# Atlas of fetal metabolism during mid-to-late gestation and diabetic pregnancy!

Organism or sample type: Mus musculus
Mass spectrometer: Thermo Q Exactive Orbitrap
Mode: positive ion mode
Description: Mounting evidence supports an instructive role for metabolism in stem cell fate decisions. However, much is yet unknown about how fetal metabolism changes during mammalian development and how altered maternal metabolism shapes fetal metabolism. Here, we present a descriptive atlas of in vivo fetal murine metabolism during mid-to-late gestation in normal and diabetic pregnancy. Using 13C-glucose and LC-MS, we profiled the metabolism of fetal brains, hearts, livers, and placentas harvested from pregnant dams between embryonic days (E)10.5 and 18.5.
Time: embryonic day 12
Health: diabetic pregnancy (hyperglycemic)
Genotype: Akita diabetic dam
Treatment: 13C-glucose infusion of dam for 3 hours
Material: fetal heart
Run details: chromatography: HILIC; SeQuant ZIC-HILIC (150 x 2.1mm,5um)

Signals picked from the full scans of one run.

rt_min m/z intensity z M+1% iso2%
19.00 912.6255 8.6e3 - - -
19.00 526.7138 8.2e3 - - -
19.00 160.9103 7.9e3 - - -
19.00 626.7257 7.9e3 - - -
19.00 242.8840 7.6e3 - - -
19.00 637.7181 7.6e3 - - -
19.00 668.7180 7.5e3 - - -
19.00 167.9449 7.3e3 - - -
19.00 694.6813 6.7e3 - - -
19.00 273.0727 6.7e3 - - -
19.05 232.8411 7.6e4 - - -
19.05 243.9799 7.1e4 - - -
19.05 277.0941 5.7e4 - - -
19.05 198.9224 4.9e4 - - -
19.05 232.0397 4.5e4 - - -
19.05 160.8782 3.6e4 - - -
19.05 398.7690 2.5e4 - - -
19.05 94.9199 1.9e4 - - -
19.05 706.7056 1.7e4 - - -
19.05 446.7927 1.5e4 - - -
19.05 744.6622 1.5e4 - - -
19.05 828.6444 1.4e4 - - -
19.05 245.9781 1.3e4 - - -
19.05 240.8729 1.3e4 - - -
19.05 290.0037 1.2e4 - - -
19.05 94.9546 1.1e4 - - -
19.05 766.6441 1.1e4 - - -
19.05 546.7490 1.0e4 - - -
19.05 218.1023 1.0e4 - - -
19.05 666.6878 9.9e3 - - -
19.05 582.7063 9.2e3 - - -
19.05 746.6614 8.9e3 - - -
19.05 709.7099 8.8e3 - - -
19.05 636.7189 8.5e3 - - -
19.05 726.6825 7.3e3 - - -
19.05 94.9325 7.2e3 - - -
19.05 830.6427 6.7e3 - - -
19.11 288.0059 7.1e4 - - -
19.11 160.9256 1.4e4 - - -
19.11 250.0079 1.0e4 - - -
19.11 279.0922 9.4e3 - - -
19.11 400.7670 9.2e3 - - -
19.11 675.7058 7.2e3 - - -
19.11 676.7053 5.4e3 - - -
19.17 844.6188 8.5e3 - - -
19.17 250.0368 8.2e3 - - -
19.17 682.6618 7.9e3 - - -
19.17 850.6257 7.7e3 - - -
19.17 625.7280 7.2e3 - - -
19.17 350.0061 6.0e3 - - -
19.22 250.0395 6.3e3 - - -
19.28 250.0944 1.0e4 - - -
19.34 118.1003 6.7e3 - - -
19.34 498.7238 4.8e3 - - -
19.39 846.6166 6.9e3 - - -
19.45 662.6784 9.9e3 - - -
19.45 524.7672 8.4e3 - - -
19.45 782.6177 7.1e3 - - -
19.45 184.0729 6.5e3 - - -
19.51 622.7248 3.4e4 - - -
19.51 560.7246 1.7e4 - - -
19.51 722.6790 1.0e4 - - -
19.51 738.6531 7.7e3 - - -
19.51 822.6361 6.0e3 - - -
19.51 212.0672 5.9e3 - - -
19.56 376.7866 5.6e4 - - -
19.56 212.1753 3.4e4 - - -
19.56 438.7869 2.9e4 - - -
19.56 638.6984 2.2e4 - - -
19.56 660.6802 2.0e4 - - -
19.56 378.7844 2.0e4 - - -
19.56 624.7231 1.6e4 - - -
19.56 316.7844 1.5e4 - - -
19.56 212.0727 1.2e4 - - -
19.56 640.6973 1.2e4 - - -
19.56 440.7849 1.1e4 - - -
19.56 676.6539 1.1e4 - - -
19.56 414.7438 1.0e4 - - -
19.56 760.6357 1.0e4 - - -
19.56 278.0976 8.6e3 - - -
19.56 576.6982 8.4e3 - - -
19.56 540.7408 8.0e3 - - -
19.56 370.7528 7.3e3 - - -
19.56 860.5921 6.8e3 - - -
19.56 642.6996 5.9e3 - - -
19.62 314.7864 4.5e4 - - -
19.62 476.7428 2.4e4 - - -
19.62 538.7428 1.6e4 - - -
19.62 420.7506 1.4e4 - - -
19.62 478.7413 1.2e4 - - -
19.62 372.7778 7.5e3 - - -
19.62 256.8605 7.2e3 - - -
19.62 454.7239 7.1e3 - - -
19.62 198.0067 6.3e3 - - -
19.62 199.8929 4.9e3 - - -
19.62 442.7731 4.8e3 - - -
19.68 336.8095 1.6e4 - - -
19.68 234.8647 1.1e4 - - -
19.68 418.7547 8.0e3 - - -
19.68 157.9792 7.7e3 - - -
19.68 520.6946 6.5e3 - - -
19.68 250.8067 5.1e3 - - -
19.73 250.8428 2.5e4 - - -
19.73 254.8643 2.4e4 - - -
19.73 332.7879 1.1e4 - - -
19.73 290.8312 9.9e3 - - -
19.73 387.9623 6.9e3 - - -
19.73 402.7812 5.8e3 - - -
19.73 236.8631 5.7e3 - - -
19.73 156.9804 5.1e3 - - -
19.73 118.0819 4.3e3 - - -
19.79 172.9191 2.4e4 - - -
19.79 320.8360 1.5e4 - - -
19.79 174.8956 1.5e4 - - -
19.79 212.8515 1.4e4 - - -
19.79 216.9089 1.2e4 - - -
19.79 356.8034 1.2e4 - - -
19.79 438.7500 8.5e3 - - -
19.79 260.8981 7.1e3 - - -
19.79 234.8332 5.8e3 - - -
19.79 198.8982 4.8e3 - - -
19.85 194.8766 2.7e4 - - -
19.85 238.8906 2.3e4 - - -
19.85 152.9199 2.0e4 - - -
19.85 316.8144 1.6e4 - - -
19.85 274.8577 1.5e4 - - -
19.85 112.9313 8.6e3 - - -
19.85 235.9025 7.7e3 - - -
19.85 250.8964 6.9e3 - - -
19.85 282.8799 6.8e3 - - -
19.91 209.0685 5.5e4 - - -
19.91 234.8692 2.8e4 - - -
19.91 218.8909 2.2e4 - - -
19.91 153.9575 2.1e4 - - -
19.91 137.9800 2.0e4 - - -
19.91 196.8778 1.8e4 - - -
19.91 142.0263 1.7e4 - - -
19.91 212.0751 1.4e4 - - -
19.91 516.8418 9.2e3 - - -
19.91 422.7752 9.2e3 - - -
19.91 212.9114 9.0e3 - - -
19.91 371.9883 9.0e3 - - -
19.91 360.8282 8.3e3 - - -
19.91 220.8893 7.8e3 - - -
19.91 406.8016 6.9e3 - - -
19.91 81.0175 6.5e3 - - -
19.91 312.8582 5.8e3 - - -
19.91 218.0419 5.1e3 - - -
19.91 236.1121 5.1e3 - - -
19.91 152.9721 4.4e3 - - -
19.91 596.2890 4.3e3 - - -
19.91 92.0710 3.9e3 - - -
19.97 212.1291 6.7e4 - - -
19.97 156.9452 3.2e4 - - -
19.97 272.0322 2.7e4 - - -
19.97 300.8405 1.8e4 - - -
19.97 258.8837 1.4e4 - - -
19.97 212.1154 1.4e4 - - -
19.97 200.9350 1.1e4 - - -
19.97 182.9487 6.9e3 - - -
19.97 316.8675 6.7e3 - - -
19.97 304.8620 5.6e3 - - -
19.97 290.9095 5.1e3 - - -
19.97 116.1071 5.0e3 - - -
19.97 412.8473 5.0e3 - - -
20.02 202.9176 2.8e4 - - -
20.02 178.9027 2.6e4 - - -
20.02 222.9167 2.2e4 - - -
20.02 158.9217 1.9e4 - - -
20.02 244.9247 1.0e4 - - -
20.02 234.9222 9.9e3 - - -
20.02 308.8821 8.5e3 - - -
20.02 312.0247 7.9e3 - - -
20.02 296.8845 7.6e3 - - -
20.02 278.9119 5.9e3 - - -
20.02 220.8958 5.6e3 - - -
20.02 322.9019 5.2e3 - - -
20.09 218.8952 3.8e4 - - -
20.09 250.8910 1.8e4 - - -
20.09 136.9460 1.7e4 - - -
20.09 180.9038 1.7e4 - - -
20.09 219.9289 1.7e4 - - -
20.09 242.9096 1.5e4 - - -
20.09 500.8682 1.0e4 - - -
20.09 312.8910 9.9e3 - - -
20.09 266.9065 8.9e3 - - -
20.09 235.9564 7.8e3 - - -
20.09 211.9568 7.8e3 - - -
20.09 312.8992 6.4e3 - - -
20.09 228.9096 6.3e3 - - -
20.09 377.9962 6.0e3 - - -
20.09 204.9152 5.8e3 - - -
20.09 378.8713 5.7e3 - - -
20.09 300.8939 5.2e3 - - -
20.09 390.8277 4.9e3 - - -
20.14 284.8666 1.5e4 - - -
20.14 196.9376 8.4e3 - - -
20.14 356.0146 6.9e3 - - -
20.14 289.9334 6.7e3 3 73 -
20.14 175.1186 6.2e3 - - -
